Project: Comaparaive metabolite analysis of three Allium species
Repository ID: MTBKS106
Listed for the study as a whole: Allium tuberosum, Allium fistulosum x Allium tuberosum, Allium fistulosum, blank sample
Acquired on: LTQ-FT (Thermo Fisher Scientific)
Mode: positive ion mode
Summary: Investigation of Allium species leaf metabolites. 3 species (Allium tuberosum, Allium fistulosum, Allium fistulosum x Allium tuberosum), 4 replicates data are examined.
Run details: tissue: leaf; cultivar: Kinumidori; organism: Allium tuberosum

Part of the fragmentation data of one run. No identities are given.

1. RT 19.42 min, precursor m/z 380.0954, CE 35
208.953: 3,
251.000: 33,
305.165: 4,
311.934: 100

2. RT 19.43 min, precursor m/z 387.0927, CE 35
123.115: 10,
177.097: 15,
189.187: 2,
207.169: 21,
225.190: 56,
267.172: 4,
333.225: 11,
351.171: 76,
354.048: 4,
355.986: 3,
369.148: 100,
371.941: 9

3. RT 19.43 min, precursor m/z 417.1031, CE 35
166.945: 9,
193.004: 14,
225.243: 10,
255.080: 46,
271.924: 18,
273.033: 12,
278.027: 11,
280.257: 10,
310.183: 12,
314.888: 9,
325.230: 9,
329.354: 13,
335.018: 12,
343.142: 13,
348.767: 8,
352.852: 8,
369.873: 18,
373.009: 14,
376.392: 18,
383.447: 13,
389.031: 28,
390.667: 13,
398.433: 100,
399.214: 52,
399.957: 15,
401.337: 22,
402.379: 17,
402.982: 30

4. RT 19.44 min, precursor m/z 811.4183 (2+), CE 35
308.191: 2,
666.082: 16,
666.992: 2,
680.067: 50,
681.033: 10,
722.307: 4,
723.066: 9,
727.560: 5,
736.583: 100,
737.523: 21,
788.098: 19,
789.071: 5,
793.120: 7,
794.102: 6,
801.753: 5,
994.443: 5,
1065.481: 6,
1066.497: 4,
1164.602: 19,
1165.510: 9,
1166.512: 3,
1221.611: 7,
1222.641: 4

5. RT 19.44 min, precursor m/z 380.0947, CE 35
209.084: 3,
251.038: 26,
305.016: 3,
311.919: 100

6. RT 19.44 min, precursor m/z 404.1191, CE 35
177.216: 6,
194.007: 13,
229.995: 6,
247.019: 11,
276.121: 6,
277.037: 9,
283.305: 10,
290.001: 36,
291.057: 100,
319.089: 6,
330.042: 21,
330.938: 29,
340.253: 9,
341.290: 14,
345.322: 10,
348.964: 8,
350.246: 6,
351.192: 8,
359.131: 20,
362.291: 14,
369.077: 15,
375.323: 16,
376.751: 33,
385.073: 10,
386.218: 30,
387.164: 19,
388.939: 10,
389.974: 11

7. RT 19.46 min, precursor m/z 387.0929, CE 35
123.145: 9,
167.005: 2,
207.206: 21,
225.147: 60,
267.205: 3,
333.145: 14,
350.653: 7,
351.272: 59,
354.128: 3,
369.097: 100,
372.004: 4

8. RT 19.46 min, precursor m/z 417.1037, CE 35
151.062: 8,
152.943: 8,
170.013: 21,
176.908: 14,
206.073: 15,
207.089: 7,
227.269: 12,
234.906: 23,
255.062: 27,
277.919: 18,
282.101: 7,
296.257: 18,
297.255: 40,
299.997: 10,
305.231: 8,
317.333: 17,
327.270: 14,
329.092: 26,
344.109: 15,
356.967: 29,
367.291: 11,
381.129: 16,
383.360: 13,
389.061: 34,
398.172: 68,
399.138: 100,
400.298: 8,
402.203: 7

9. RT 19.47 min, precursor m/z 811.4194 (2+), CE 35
308.254: 2,
666.097: 10,
667.032: 2,
680.091: 50,
681.017: 11,
722.652: 12,
723.463: 2,
727.804: 4,
736.590: 100,
737.503: 21,
787.868: 9,
788.539: 14,
793.155: 9,
794.042: 4,
801.800: 7,
994.407: 4,
1065.510: 8,
1066.512: 4,
1164.528: 18,
1165.605: 11,
1166.540: 4,
1221.603: 8,
1222.622: 5

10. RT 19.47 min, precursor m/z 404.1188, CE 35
177.161: 72,
225.121: 13,
226.197: 9,
230.062: 25,
233.033: 7,
254.848: 7,
276.933: 16,
282.159: 21,
283.157: 34,
290.163: 52,
291.137: 100,
318.077: 7,
319.230: 17,
322.272: 6,
330.121: 41,
330.990: 67,
333.070: 8,
334.205: 8,
344.292: 9,
349.058: 8,
362.384: 14,
367.868: 9,
376.316: 17,
377.068: 43,
386.164: 48,
386.844: 21,
390.058: 26,
394.717: 7

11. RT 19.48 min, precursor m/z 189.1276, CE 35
119.127: 3,
133.022: 4,
145.189: 9,
147.112: 33,
156.204: 4,
159.184: 17,
171.109: 100,
174.187: 5

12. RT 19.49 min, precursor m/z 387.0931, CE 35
123.061: 9,
189.158: 2,
207.186: 21,
225.191: 61,
333.200: 12,
351.103: 58,
353.997: 5,
369.179: 100,
371.896: 3

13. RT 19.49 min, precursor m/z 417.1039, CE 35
151.040: 9,
247.132: 9,
255.319: 10,
256.257: 9,
261.287: 17,
270.329: 4,
289.282: 18,
296.129: 9,
303.172: 18,
304.246: 6,
329.079: 34,
341.132: 11,
342.312: 18,
343.275: 13,
345.176: 22,
356.250: 21,
358.268: 6,
359.179: 13,
368.772: 8,
374.178: 24,
389.081: 18,
390.269: 28,
398.295: 33,
399.243: 100,
399.965: 9,
401.108: 12,
402.708: 18,
408.967: 15

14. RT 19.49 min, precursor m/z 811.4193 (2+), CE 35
308.218: 2,
538.149: 2,
666.053: 11,
667.021: 3,
679.794: 22,
680.508: 26,
681.508: 2,
722.641: 10,
723.575: 3,
727.741: 3,
728.482: 3,
736.596: 100,
737.561: 15,
788.177: 19,
789.124: 3,
792.785: 2,
793.563: 7,
794.564: 3,
801.665: 6,
994.477: 3,
995.498: 3,
1065.468: 6,
1066.489: 5,
1164.563: 16,
1165.563: 10,
1166.725: 3,
1221.579: 7,
1222.572: 5

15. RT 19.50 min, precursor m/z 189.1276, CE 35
145.135: 12,
147.147: 37,
156.188: 5,
159.120: 14,
171.130: 100,
174.173: 5

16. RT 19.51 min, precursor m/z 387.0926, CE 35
207.218: 21,
225.093: 54,
267.083: 2,
333.144: 14,
351.115: 57,
369.135: 100,
371.696: 3

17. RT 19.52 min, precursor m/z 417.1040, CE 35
136.943: 8,
168.139: 16,
203.176: 12,
206.116: 22,
224.777: 7,
237.142: 11,
250.055: 7,
251.260: 26,
254.132: 17,
255.063: 18,
262.979: 8,
288.904: 7,
297.080: 14,
303.147: 16,
330.944: 11,
357.110: 15,
357.962: 30,
373.128: 21,
380.372: 30,
381.200: 32,
386.946: 24,
389.189: 20,
394.293: 14,
395.264: 10,
398.159: 30,
399.149: 100,
400.405: 12,
401.199: 7

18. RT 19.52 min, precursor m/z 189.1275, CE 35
119.147: 3,
133.101: 3,
145.122: 11,
147.074: 33,
159.116: 16,
161.106: 2,
171.131: 100,
174.076: 5

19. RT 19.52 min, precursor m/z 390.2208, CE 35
123.044: 6,
146.135: 15,
179.081: 7,
217.211: 6,
226.206: 8,
251.299: 13,
255.065: 5,
269.200: 29,
306.041: 10,
308.027: 21,
315.228: 7,
318.092: 10,
330.376: 5,
342.153: 6,
344.095: 30,
346.346: 11,
347.168: 9,
348.224: 18,
354.015: 43,
354.868: 7,
358.131: 6,
362.150: 14,
370.270: 5,
372.052: 100,
373.287: 8,
375.019: 7,
375.774: 10,
381.395: 6

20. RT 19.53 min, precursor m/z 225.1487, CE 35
85.098: 3,
123.095: 29,
207.085: 100,
209.127: 14

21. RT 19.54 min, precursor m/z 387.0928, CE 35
177.148: 11,
189.150: 3,
207.241: 23,
225.051: 59,
266.999: 2,
333.129: 11,
351.099: 57,
354.159: 3,
356.026: 2,
369.066: 100,
372.016: 5

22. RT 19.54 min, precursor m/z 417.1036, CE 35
167.959: 18,
168.878: 11,
177.056: 57,
180.981: 13,
196.845: 9,
224.198: 15,
228.094: 13,
239.992: 24,
255.153: 26,
257.970: 15,
261.159: 21,
266.830: 12,
275.155: 10,
296.166: 13,
296.914: 28,
302.988: 21,
314.690: 20,
328.978: 53,
333.016: 10,
344.038: 14,
345.147: 8,
357.130: 36,
371.189: 31,
380.204: 52,
389.028: 15,
399.159: 100,
400.307: 32,
403.133: 14

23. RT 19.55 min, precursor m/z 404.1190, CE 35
145.107: 6,
177.169: 100,
202.140: 5,
229.053: 9,
229.920: 7,
233.040: 5,
248.197: 7,
249.254: 4,
283.268: 15,
288.952: 7,
290.040: 31,
291.038: 70,
304.052: 5,
304.951: 6,
317.750: 12,
319.165: 17,
329.237: 5,
330.131: 17,
330.972: 42,
332.348: 4,
360.126: 3,
362.152: 45,
372.073: 6,
376.034: 17,
376.981: 21,
386.310: 18,
387.192: 11,
390.021: 4

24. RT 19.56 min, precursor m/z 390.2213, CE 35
209.264: 10,
210.084: 9,
217.141: 4,
228.250: 6,
237.082: 7,
251.069: 15,
263.080: 5,
269.109: 6,
270.103: 7,
298.087: 5,
299.726: 5,
308.019: 17,
326.795: 11,
330.276: 10,
333.135: 8,
333.858: 13,
342.024: 5,
343.136: 7,
344.010: 6,
345.033: 5,
346.223: 11,
349.129: 6,
354.123: 25,
357.171: 26,
362.009: 5,
372.156: 100,
375.049: 30,
380.466: 6

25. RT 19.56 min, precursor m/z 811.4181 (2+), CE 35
308.288: 3,
456.359: 2,
666.104: 10,
666.910: 3,
679.792: 24,
680.517: 31,
722.379: 9,
723.076: 7,
727.697: 5,
736.586: 100,
737.487: 18,
788.197: 17,
789.037: 4,
792.846: 3,
793.608: 6,
794.458: 3,
801.690: 4,
994.410: 5,
995.427: 2,
1065.527: 6,
1066.618: 4,
1164.580: 14,
1165.487: 11,
1166.467: 2,
1221.602: 7,
1222.583: 5

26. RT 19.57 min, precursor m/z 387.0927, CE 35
123.144: 10,
145.168: 4,
155.143: 6,
177.044: 29,
189.088: 3,
207.213: 26,
225.132: 78,
333.236: 19,
338.966: 2,
340.046: 2,
349.899: 2,
351.130: 79,
353.094: 4,
354.060: 13,
355.176: 3,
355.857: 7,
368.692: 37,
369.298: 100,
370.843: 5,
372.002: 22

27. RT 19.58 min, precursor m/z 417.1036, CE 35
177.137: 18,
204.055: 17,
205.829: 13,
237.215: 13,
255.206: 13,
283.006: 12,
296.678: 33,
302.894: 10,
313.283: 13,
315.114: 13,
318.093: 13,
327.108: 12,
328.125: 17,
328.987: 13,
332.352: 19,
336.262: 40,
352.200: 13,
354.228: 22,
373.019: 9,
380.007: 39,
380.924: 21,
384.106: 15,
387.266: 10,
389.356: 24,
398.283: 100,
399.186: 99,
400.173: 12,
401.767: 10

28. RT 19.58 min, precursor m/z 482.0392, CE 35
177.097: 2,
272.194: 3,
288.304: 2,
298.962: 2,
300.213: 7,
301.138: 3,
319.176: 18,
320.165: 3,
361.247: 3,
379.044: 16,
389.973: 2,
412.699: 2,
417.954: 7,
420.084: 3,
422.928: 22,
435.841: 11,
439.952: 7,
441.001: 100,
445.311: 7,
446.058: 6,
453.520: 3,
463.196: 11,
464.038: 51

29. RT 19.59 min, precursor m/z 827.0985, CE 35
405.056: 19,
422.072: 6,
422.880: 33,
425.193: 11,
440.407: 16,
441.127: 47,
442.952: 5,
578.477: 5,
579.160: 4,
596.120: 5,
596.747: 23,
598.312: 5,
599.052: 27,
614.169: 8,
614.885: 35,
615.868: 10,
616.931: 58,
631.876: 4,
632.915: 21,
634.844: 25,
752.714: 5,
754.527: 6,
772.094: 6,
772.860: 33,
790.762: 100,
794.381: 7,
808.238: 34,
808.894: 65

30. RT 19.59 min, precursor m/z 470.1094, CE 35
179.090: 3,
202.167: 3,
217.187: 3,
219.153: 30,
250.981: 9,
289.185: 3,
340.952: 21,
348.076: 100,
380.089: 98
